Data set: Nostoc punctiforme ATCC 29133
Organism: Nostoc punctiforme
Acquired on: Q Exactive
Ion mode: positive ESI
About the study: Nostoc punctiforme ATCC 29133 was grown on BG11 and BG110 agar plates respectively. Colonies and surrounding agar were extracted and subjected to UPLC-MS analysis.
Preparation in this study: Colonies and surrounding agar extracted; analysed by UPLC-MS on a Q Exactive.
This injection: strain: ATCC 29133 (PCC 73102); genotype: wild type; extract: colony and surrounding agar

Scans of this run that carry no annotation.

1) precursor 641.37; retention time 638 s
BEGIN PEAKS
107.9670; 0.160
205.7899; 0.034
288.0923; 0.042
288.9194; 0.055
350.8917; 0.077
362.8875; 0.039
474.8345; 0.056
480.7857; 0.041
508.7811; 0.059
551.2958; 0.039
641.3691; 1.000
END PEAKS

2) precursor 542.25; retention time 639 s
BEGIN PEAKS
107.9664; 0.166
210.0612; 0.153
232.9269; 0.128
236.0769; 1.000
237.0790; 0.051
282.9049; 0.041
466.8206; 0.048
END PEAKS

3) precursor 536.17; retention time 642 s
BEGIN PEAKS
107.9670; 0.483
167.0544; 0.228
299.0602; 1.000
300.0619; 0.209
302.9294; 0.119
303.0060; 0.214
321.0164; 0.102
382.8686; 0.209
415.0363; 0.226
421.8401; 0.319
421.9576; 0.100
449.8365; 0.083
481.8094; 0.100
506.8121; 0.090
END PEAKS

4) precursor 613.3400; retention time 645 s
BEGIN PEAKS
107.9666; 0.612
216.1230; 0.056
236.2942; 0.045
299.8955; 0.066
317.9047; 0.060
356.0708; 0.085
357.0685; 0.071
362.8835; 0.053
408.1189; 0.048
426.0363; 0.048
494.8173; 0.067
533.7651; 0.050
611.3273; 0.060
613.3385; 1.000
END PEAKS

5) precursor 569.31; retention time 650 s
BEGIN PEAKS
107.9667; 0.114
350.8901; 0.036
370.9935; 0.029
454.8255; 0.032
459.8067; 0.037
460.8103; 0.035
464.9361; 0.030
476.8116; 0.036
483.8123; 0.027
488.8088; 0.029
494.8177; 0.131
506.8193; 0.130
567.3059; 0.036
569.3127; 1.000
END PEAKS

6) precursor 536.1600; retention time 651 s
BEGIN PEAKS
107.9669; 0.359
167.0549; 0.275
232.9270; 0.087
282.9042; 0.084
284.9191; 0.093
299.0603; 1.000
300.0594; 0.129
302.9286; 0.240
303.0052; 0.254
382.8654; 0.087
404.8484; 0.100
415.0328; 0.122
421.8404; 0.326
452.8239; 0.100
END PEAKS

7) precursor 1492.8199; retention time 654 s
BEGIN PEAKS
215.1381; 1.000
216.1416; 0.135
226.1177; 0.568
227.1017; 0.184
309.1544; 0.285
323.1695; 0.139
327.1653; 0.136
337.2209; 0.162
339.2009; 0.191
436.2542; 0.200
441.2309; 0.242
452.2108; 0.142
565.2946; 0.170
786.4507; 0.136
END PEAKS

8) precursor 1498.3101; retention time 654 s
BEGIN PEAKS
183.1485; 0.130
215.1383; 1.000
226.1176; 0.467
227.1016; 0.159
309.1539; 0.253
323.1693; 0.131
327.1634; 0.117
337.2214; 0.113
339.2016; 0.191
436.2554; 0.172
441.2357; 0.192
452.2112; 0.137
565.3008; 0.199
786.4441; 0.112
END PEAKS

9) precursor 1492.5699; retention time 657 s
BEGIN PEAKS
215.1384; 1.000
226.1168; 0.335
227.1016; 0.268
309.1537; 0.196
323.1703; 0.092
327.1649; 0.202
339.2027; 0.107
365.2185; 0.084
422.2379; 0.066
436.2543; 0.078
441.2342; 0.112
452.2135; 0.087
565.2932; 0.102
760.4149; 0.068
END PEAKS

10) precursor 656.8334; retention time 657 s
BEGIN PEAKS
107.9670; 0.074
128.1067; 0.196
130.0859; 1.000
136.0752; 0.185
156.1014; 0.159
186.1054; 0.073
285.1542; 0.126
293.1486; 0.108
339.1833; 0.376
350.8910; 0.095
420.2232; 0.139
448.2160; 0.176
450.2513; 0.210
537.2841; 0.129
END PEAKS

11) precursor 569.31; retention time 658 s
BEGIN PEAKS
92.0469; 0.062
107.9668; 0.133
350.8896; 0.021
436.6717; 0.020
438.8312; 0.020
454.8276; 0.036
460.8108; 0.028
476.8082; 0.019
483.8141; 0.020
494.8217; 0.168
495.8217; 0.032
506.8179; 0.079
567.3051; 0.030
569.3120; 1.000
END PEAKS

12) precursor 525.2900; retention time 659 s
BEGIN PEAKS
102.0913; 0.041
107.9665; 0.154
157.0833; 0.026
220.9333; 0.048
232.9270; 0.025
250.1173; 0.029
288.9206; 0.117
305.9126; 0.026
392.8587; 0.040
416.8504; 0.026
422.8336; 0.025
461.2033; 0.080
462.8184; 0.029
525.2864; 1.000
END PEAKS

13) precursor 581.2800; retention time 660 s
BEGIN PEAKS
86.0964; 0.017
90.9768; 0.019
107.9666; 0.080
133.0855; 0.025
282.9025; 0.031
428.8505; 0.016
466.8217; 0.135
484.8218; 0.020
581.2753; 1.000
END PEAKS

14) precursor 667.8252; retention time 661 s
BEGIN PEAKS
474.8319; 0.081
552.7778; 0.093
570.7930; 0.047
576.7682; 0.081
599.2773; 1.000
600.2794; 0.394
END PEAKS

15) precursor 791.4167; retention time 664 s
BEGIN PEAKS
129.1023; 0.113
263.1382; 1.000
264.1399; 0.130
281.1483; 0.069
356.2271; 0.261
395.8079; 0.066
418.8742; 0.088
469.3131; 0.094
486.8567; 0.081
618.3611; 0.128
670.8358; 0.072
680.6989; 0.084
700.7035; 0.074
760.9011; 0.113
END PEAKS

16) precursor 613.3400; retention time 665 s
BEGIN PEAKS
102.0916; 0.447
107.9667; 0.618
211.7653; 0.048
217.1252; 0.050
312.1790; 0.232
317.9050; 0.072
354.0153; 0.048
355.0685; 0.091
356.0674; 0.070
357.0685; 0.059
362.8827; 0.064
481.3283; 0.065
494.8193; 0.182
613.3384; 1.000
END PEAKS

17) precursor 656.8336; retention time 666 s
BEGIN PEAKS
107.9672; 0.276
128.1074; 0.118
130.0860; 1.000
136.0756; 0.104
288.9213; 0.170
293.1495; 0.108
339.1826; 0.366
350.8902; 0.348
420.2257; 0.105
483.8151; 0.098
545.7818; 0.210
546.7825; 0.097
568.7863; 0.104
592.7620; 0.100
END PEAKS

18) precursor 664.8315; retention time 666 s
BEGIN PEAKS
118.0860; 0.131
128.1066; 0.215
130.0860; 1.000
136.0751; 0.184
156.1013; 0.147
285.1546; 0.095
293.1495; 0.121
337.1661; 0.124
355.1783; 0.202
420.2194; 0.108
448.2220; 0.213
466.2482; 0.151
550.7735; 0.135
553.2773; 0.121
END PEAKS

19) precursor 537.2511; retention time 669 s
BEGIN PEAKS
90.9768; 0.037
107.9667; 0.109
167.0548; 0.041
282.9042; 0.084
284.9180; 0.017
299.0603; 0.124
300.0614; 0.037
300.9151; 0.050
302.9286; 0.030
350.8906; 0.016
415.0341; 0.034
421.8396; 0.038
428.8486; 0.036
537.2494; 1.000
END PEAKS

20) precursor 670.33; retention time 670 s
BEGIN PEAKS
86.0968; 0.022
89.0598; 0.016
92.0390; 0.037
107.9669; 0.028
125.8628; 0.018
306.3655; 0.022
493.0630; 0.020
512.8107; 0.020
638.1413; 0.021
670.3309; 1.000
END PEAKS

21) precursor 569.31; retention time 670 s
BEGIN PEAKS
107.9669; 0.134
184.0734; 0.073
288.9229; 0.027
350.8899; 0.041
426.8364; 0.034
454.8271; 0.039
460.8081; 0.062
476.8064; 0.035
488.8078; 0.031
494.8200; 0.155
495.8205; 0.037
506.8179; 0.082
567.3015; 0.035
569.3124; 1.000
END PEAKS

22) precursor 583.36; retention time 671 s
BEGIN PEAKS
107.9666; 0.107
216.1218; 0.117
282.9030; 0.040
300.9144; 0.098
466.8199; 0.135
581.2762; 1.000
583.3620; 0.046
END PEAKS

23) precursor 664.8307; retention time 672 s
BEGIN PEAKS
107.9669; 0.341
117.0550; 0.228
130.0858; 1.000
133.0855; 0.642
136.0754; 0.137
161.0805; 0.305
177.1120; 0.232
205.1064; 0.918
339.2880; 0.244
448.2287; 0.318
550.7749; 0.598
566.7828; 0.239
568.7808; 0.235
646.8055; 0.241
END PEAKS

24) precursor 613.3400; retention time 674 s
BEGIN PEAKS
63.0471; 0.046
107.9668; 0.781
299.8944; 0.064
317.9057; 0.092
356.0688; 0.070
357.0655; 0.112
362.8854; 0.069
443.3342; 0.054
613.3369; 1.000
END PEAKS

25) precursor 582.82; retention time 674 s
BEGIN PEAKS
107.9666; 0.093
466.8206; 0.095
581.2751; 1.000
END PEAKS

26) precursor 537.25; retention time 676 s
BEGIN PEAKS
90.9768; 0.052
107.9668; 0.146
167.0548; 0.053
282.9032; 0.152
299.0605; 0.182
300.0610; 0.040
300.9151; 0.092
302.9272; 0.046
321.0166; 0.024
323.9321; 0.021
364.8589; 0.023
421.8395; 0.056
428.8443; 0.051
537.2493; 1.000
END PEAKS

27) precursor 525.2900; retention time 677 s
BEGIN PEAKS
90.9768; 0.036
102.0914; 0.039
107.9667; 0.188
157.0830; 0.040
220.9345; 0.085
232.9260; 0.032
288.9203; 0.131
305.9093; 0.044
354.8734; 0.036
370.8769; 0.035
392.8559; 0.051
399.8590; 0.037
472.7992; 0.028
525.2887; 1.000
END PEAKS

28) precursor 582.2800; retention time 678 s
BEGIN PEAKS
68.0851; 0.052
90.9767; 0.056
107.9669; 0.212
227.9272; 0.056
282.9026; 0.086
362.8820; 0.062
428.8528; 0.066
466.8195; 0.390
467.8225; 0.063
479.8088; 0.068
488.8100; 0.055
514.8110; 0.064
557.1965; 0.059
582.2776; 1.000
END PEAKS

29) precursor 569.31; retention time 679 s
BEGIN PEAKS
107.9668; 0.144
282.9033; 0.023
350.8914; 0.038
438.8309; 0.034
454.8264; 0.034
459.8063; 0.028
460.8125; 0.025
464.8124; 0.028
483.8113; 0.027
494.8158; 0.115
506.8183; 0.097
522.7959; 0.029
567.3280; 0.025
569.3125; 1.000
END PEAKS

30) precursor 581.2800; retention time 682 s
BEGIN PEAKS
107.9667; 0.077
157.9067; 0.015
268.7480; 0.019
275.0643; 0.017
282.9044; 0.026
300.9164; 0.019
412.8612; 0.021
421.8403; 0.037
452.8227; 0.021
466.8199; 0.171
484.8334; 0.023
493.8115; 0.025
506.8134; 0.024
581.2748; 1.000
END PEAKS
